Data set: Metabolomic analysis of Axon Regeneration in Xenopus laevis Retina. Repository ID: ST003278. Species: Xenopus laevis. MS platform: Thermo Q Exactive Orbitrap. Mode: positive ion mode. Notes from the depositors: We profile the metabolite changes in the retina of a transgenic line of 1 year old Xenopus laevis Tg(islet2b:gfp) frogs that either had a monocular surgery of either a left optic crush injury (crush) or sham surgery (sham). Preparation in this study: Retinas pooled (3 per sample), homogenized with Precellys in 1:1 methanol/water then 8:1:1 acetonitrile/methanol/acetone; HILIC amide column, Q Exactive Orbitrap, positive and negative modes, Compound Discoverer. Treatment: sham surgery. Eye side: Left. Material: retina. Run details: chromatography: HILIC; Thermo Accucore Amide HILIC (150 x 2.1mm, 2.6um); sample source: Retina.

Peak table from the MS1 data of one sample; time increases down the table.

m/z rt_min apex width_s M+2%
200.237 14.44 1.4e5 6 -
162.127 14.44 1.4e5 5 -
414.335 14.44 1.4e5 7 -
131.154 14.44 1.4e5 5 -
520.331 14.44 1.4e5 6 -
106.039 14.44 1.4e5 7 -
138.091 14.44 1.4e5 7 -
124.076 14.44 1.3e5 9 -
115.123 14.44 1.3e5 4 -
208.133 14.44 1.3e5 9 -
354.284 14.44 1.3e5 5 -
165.138 14.44 1.3e5 5 -
403.192 14.44 1.3e5 5 -
181.169 14.44 1.3e5 5 -
474.290 14.44 1.2e5 6 -
114.104 14.44 1.2e5 6 -
358.346 14.44 1.2e5 5 -
441.175 14.44 1.2e5 7 -
329.172 14.44 1.2e5 8 -
388.393 14.44 1.2e5 5 -
566.344 14.44 1.2e5 5 -
757.468 14.44 1.2e5 7 -
378.197 14.44 1.2e5 8 -
285.289 14.44 1.2e5 5 -
352.181 14.51 1.4e6 5 -
298.309 14.51 1.3e6 4 -
279.092 14.51 1.2e6 4 -
332.330 14.51 1.2e6 4 -
282.315 14.51 9.6e5 4 -
304.299 14.51 8.5e5 4 -
256.299 14.51 7.9e5 4 -
111.092 14.51 7.9e5 4 -
273.166 14.51 7.5e5 4 -
324.150 14.51 6.2e5 5 -
146.117 14.51 5.9e5 4 -
300.325 14.51 5.0e5 5 -
263.088 14.51 4.9e5 4 -
167.154 14.51 4.5e5 4 -
102.128 14.51 4.3e5 4 6
132.102 14.51 4.2e5 4 -
118.123 14.51 4.1e5 4 -
353.144 14.51 3.8e5 4 -
217.104 14.51 3.8e5 4 -
203.175 14.51 3.7e5 4 -
125.107 14.51 3.6e5 4 -
360.361 14.51 3.2e5 4 -
296.294 14.51 2.7e5 4 -
313.197 14.51 2.6e5 5 -
87.092 14.51 2.5e5 4 -
277.113 14.51 2.0e5 4 -
215.125 14.51 2.0e5 5 -
337.145 14.51 1.9e5 5 -
261.130 14.51 1.8e5 5 -
116.107 14.51 1.8e5 4 -
346.309 14.51 1.6e5 4 -
153.138 14.51 1.6e5 4 -
641.364 14.51 1.5e5 4 -
155.144 14.51 1.5e5 4 -
305.156 14.51 1.5e5 5 -
193.133 14.51 1.5e5 4 -
139.123 14.51 1.4e5 4 -
576.409 14.51 1.4e5 4 -
118.086 14.51 1.4e5 4 -
532.383 14.51 1.4e5 4 -
255.156 14.51 1.3e5 5 -
141.138 14.51 1.3e5 4 -
553.312 14.51 1.3e5 4 -
119.118 14.51 1.3e5 4 -
597.338 14.51 1.3e5 5 -
342.336 14.51 1.3e5 4 -
308.242 14.51 1.3e5 4 -
240.180 14.51 1.3e5 5 -
685.390 14.51 1.2e5 4 -
312.289 14.51 1.2e5 5 -
391.192 14.51 1.2e5 4 -
620.435 14.51 1.2e5 5 -
88.112 14.53 1.2e6 5 -
83.061 14.53 7.0e5 5 -
79.990 14.53 5.5e5 5 -
97.076 14.53 1.2e5 5 -
160.133 14.62 2.8e5 6 -
75.100 14.65 1.5e6 4 -
263.088 14.65 1.5e6 5 4
217.104 14.65 1.4e6 5 -
79.990 14.65 1.4e6 4 -
353.144 14.65 1.3e6 5 -
203.175 14.65 1.3e6 4 -
118.123 14.65 1.3e6 5 -
87.100 14.65 1.2e6 5 -
97.076 14.65 9.6e5 4 -
313.198 14.65 9.6e5 5 -
360.361 14.65 9.6e5 5 -
144.982 14.65 9.2e5 5 45
296.294 14.65 8.8e5 5 -
215.125 14.65 8.6e5 4 -
337.145 14.65 8.5e5 4 -
139.123 14.65 8.1e5 5 -
130.159 14.65 7.5e5 5 -
100.112 14.65 7.1e5 4 -
277.113 14.65 7.1e5 5 -
261.130 14.65 6.7e5 5 -
305.156 14.65 6.5e5 5 -
196.206 14.65 6.2e5 5 -
331.208 14.65 6.1e5 5 -
155.144 14.65 5.9e5 5 -
240.180 14.65 5.7e5 4 -
95.061 14.65 5.6e5 5 -
255.156 14.65 5.6e5 5 -
116.107 14.65 5.5e5 5 -
153.138 14.65 5.4e5 5 -
193.133 14.65 5.2e5 4 -
346.309 14.65 5.0e5 5 -
119.118 14.65 4.9e5 5 -
141.138 14.65 4.9e5 5 -
597.338 14.65 4.9e5 5 -
312.289 14.65 4.5e5 5 -
106.046 14.65 4.5e5 4 -
620.435 14.65 4.5e5 5 -
81.045 14.65 4.3e5 5 -
296.242 14.65 4.3e5 4 -
493.312 14.65 4.2e5 5 -
182.190 14.65 4.2e5 5 -
318.278 14.65 4.1e5 5 17
270.278 14.65 3.9e5 5 -
576.409 14.65 3.9e5 5 -
641.364 14.65 3.9e5 5 -
389.176 14.65 3.8e5 4 -
532.383 14.65 3.7e5 5 -
123.079 14.65 3.5e5 4 -
114.128 14.65 3.5e5 4 -
349.182 14.65 3.5e5 5 -
553.312 14.65 3.4e5 5 -
105.104 14.65 3.3e5 4 -
371.091 14.65 3.3e5 5 -
308.242 14.65 3.1e5 5 -
336.273 14.65 3.1e5 5 -
537.338 14.65 3.1e5 5 -
127.123 14.65 3.1e5 5 -
342.336 14.65 3.0e5 5 -
581.364 14.65 3.0e5 6 -
664.461 14.65 2.9e5 5 -
280.299 14.65 2.8e5 5 -
250.201 14.65 2.8e5 4 -
226.951 14.65 2.8e5 5 -
350.166 14.65 2.8e5 4 -
94.065 14.65 2.8e5 5 -
685.391 14.65 2.8e5 5 -
625.390 14.65 2.8e5 5 -
387.086 14.65 2.8e5 5 -
365.156 14.65 2.6e5 5 -
302.283 14.65 2.6e5 5 -
330.314 14.65 2.6e5 6 -
708.488 14.65 2.6e5 5 -
254.283 14.65 2.5e5 5 -
391.192 14.65 2.5e5 5 -
488.357 14.65 2.5e5 5 -
108.081 14.65 2.5e5 4 -
318.291 14.65 2.5e5 5 -
314.304 14.65 2.4e5 5 -
393.208 14.65 2.4e5 5 -
344.227 14.65 2.4e5 5 -
118.086 14.65 2.4e5 5 -
205.191 14.65 2.4e5 4 -
222.169 14.65 2.3e5 5 -
388.253 14.65 2.3e5 5 -
101.108 14.65 2.3e5 6 -
251.185 14.65 2.3e5 5 -
409.182 14.65 2.3e5 5 -
449.286 14.65 2.2e5 5 -
228.268 14.65 2.2e5 6 -
509.286 14.65 2.2e5 5 -
212.149 14.65 2.2e5 5 -
122.096 14.65 2.1e5 6 -
729.416 14.65 2.0e5 5 -
173.078 14.65 2.0e5 4 -
233.201 14.65 1.9e5 7 -
186.185 14.65 1.9e5 5 -
158.154 14.65 1.9e5 5 -
321.130 14.65 1.8e5 5 -
268.211 14.65 1.8e5 5 -
342.101 14.65 1.8e5 6 -
233.078 14.65 1.8e5 5 -
405.052 14.65 1.8e5 5 -
432.279 14.65 1.8e5 5 -
495.089 14.65 1.8e5 5 -
172.169 14.65 1.8e5 5 -
453.208 14.65 1.8e5 5 -
326.377 14.65 1.8e5 5 -
144.138 14.65 1.7e5 5 -
348.325 14.65 1.7e5 5 -
141.102 14.65 1.7e5 5 -
150.127 14.65 1.6e5 5 -
320.294 14.65 1.6e5 5 -
425.286 14.65 1.6e5 6 -
375.161 14.65 1.6e5 6 -
116.143 14.65 1.6e5 5 -
106.065 14.65 1.6e5 5 -
183.162 14.65 1.6e5 6 -
242.283 14.65 1.6e5 6 -
270.315 14.65 1.5e5 5 -
106.086 14.65 1.5e5 3 -
120.081 14.65 1.5e5 5 -
272.294 14.65 1.4e5 5 -
200.200 14.65 1.4e5 6 -
301.074 14.65 1.4e5 7 -
437.235 14.65 1.4e5 5 -
136.112 14.65 1.4e5 5 -
90.092 14.65 1.4e5 5 -
374.341 14.65 1.4e5 5 -
479.094 14.65 1.4e5 6 -
328.232 14.65 1.4e5 4 -
476.305 14.65 1.4e5 7 -
277.104 14.65 1.4e5 5 -
158.964 14.65 1.3e5 5 -
129.138 14.65 1.3e5 5 -
587.273 14.65 1.3e5 7 -
669.416 14.65 1.3e5 7 -
278.232 14.65 1.3e5 4 -
294.278 14.65 1.3e5 5 -
472.362 14.65 1.3e5 6 -
405.260 14.65 1.3e5 7 -
81.988 14.65 1.3e5 6 -
773.443 14.65 1.3e5 5 -
341.265 14.65 1.3e5 7 -
368.424 14.65 1.2e5 7 -
389.250 14.65 1.2e5 5 -
195.122 14.65 1.2e5 5 -
481.261 14.65 1.2e5 6 -
242.925 14.65 1.2e5 5 -
214.216 14.65 1.2e5 5 -
228.232 14.65 1.2e5 5 -
126.128 14.65 1.2e5 5 -
328.320 14.65 1.2e5 6 -
114.104 14.65 1.2e5 5 -
174.149 14.65 1.2e5 5 -
86.097 14.67 1.3e6 5 -
111.092 14.76 1.5e6 3 -
352.181 14.76 1.5e6 4 -
304.299 14.76 1.3e6 4 -
282.315 14.76 1.1e6 4 -
279.092 14.76 1.1e6 4 -
102.128 14.76 9.8e5 4 -
256.299 14.76 9.3e5 4 -
146.117 14.76 8.9e5 4 2
79.990 14.76 8.9e5 4 -
273.166 14.76 8.6e5 4 -
75.100 14.76 8.6e5 4 -
324.150 14.76 7.7e5 4 -
300.325 14.76 6.9e5 4 -
353.144 14.76 6.3e5 4 -
132.102 14.76 6.2e5 4 -
167.154 14.76 6.2e5 4 10
263.088 14.76 6.0e5 4 -
95.061 14.76 5.5e5 4 -
97.076 14.76 5.1e5 4 -
125.107 14.76 5.0e5 4 -
217.104 14.76 4.1e5 4 -
360.361 14.76 3.9e5 4 -
118.123 14.76 3.9e5 4 -
100.112 14.76 3.5e5 4 -
203.175 14.76 3.5e5 4 -
313.197 14.76 3.2e5 4 -
277.113 14.76 3.1e5 4 -
296.294 14.76 2.9e5 4 -
597.338 14.76 2.8e5 4 -
130.159 14.76 2.6e5 4 -
641.364 14.76 2.6e5 4 -
337.145 14.76 2.3e5 4 -
305.156 14.76 2.3e5 4 -
331.208 14.76 2.3e5 4 -
553.312 14.76 2.3e5 4 -
261.130 14.76 2.2e5 4 -
116.107 14.76 2.1e5 4 -
576.409 14.76 2.1e5 4 -
685.391 14.76 2.1e5 4 -
139.123 14.76 2.1e5 4 -
81.045 14.76 2.1e5 4 -
312.289 14.76 2.0e5 4 -
89.116 14.76 2.0e5 5 -
153.138 14.76 2.0e5 4 -
155.144 14.76 1.9e5 4 -
196.206 14.76 1.8e5 4 -
270.278 14.76 1.8e5 4 -
537.338 14.76 1.8e5 4 -
620.435 14.76 1.7e5 4 -
346.309 14.76 1.7e5 5 -
493.312 14.76 1.7e5 4 -
581.364 14.76 1.7e5 5 -
532.383 14.76 1.6e5 4 -
123.079 14.76 1.6e5 4 -
349.182 14.76 1.6e5 4 -
141.138 14.76 1.5e5 4 -
255.156 14.76 1.5e5 4 -
101.108 14.76 1.4e5 5 -
193.133 14.76 1.4e5 4 -
114.128 14.76 1.4e5 4 -
371.091 14.76 1.4e5 4 -
108.081 14.76 1.3e5 5 -
389.176 14.76 1.3e5 4 -
729.416 14.76 1.3e5 4 -
625.390 14.76 1.3e5 5 -
509.286 14.76 1.3e5 5 -
664.461 14.76 1.3e5 4 -
280.299 14.76 1.3e5 5 -
254.283 14.76 1.2e5 4 -
308.242 14.76 1.2e5 4 -
318.291 14.76 1.2e5 4 -
318.278 14.76 1.2e5 4 -
86.097 14.81 5.1e5 6 -
86.097 14.90 3.9e5 8 -
74.097 14.91 6.8e5 8 -
111.092 14.98 4.0e5 4 -
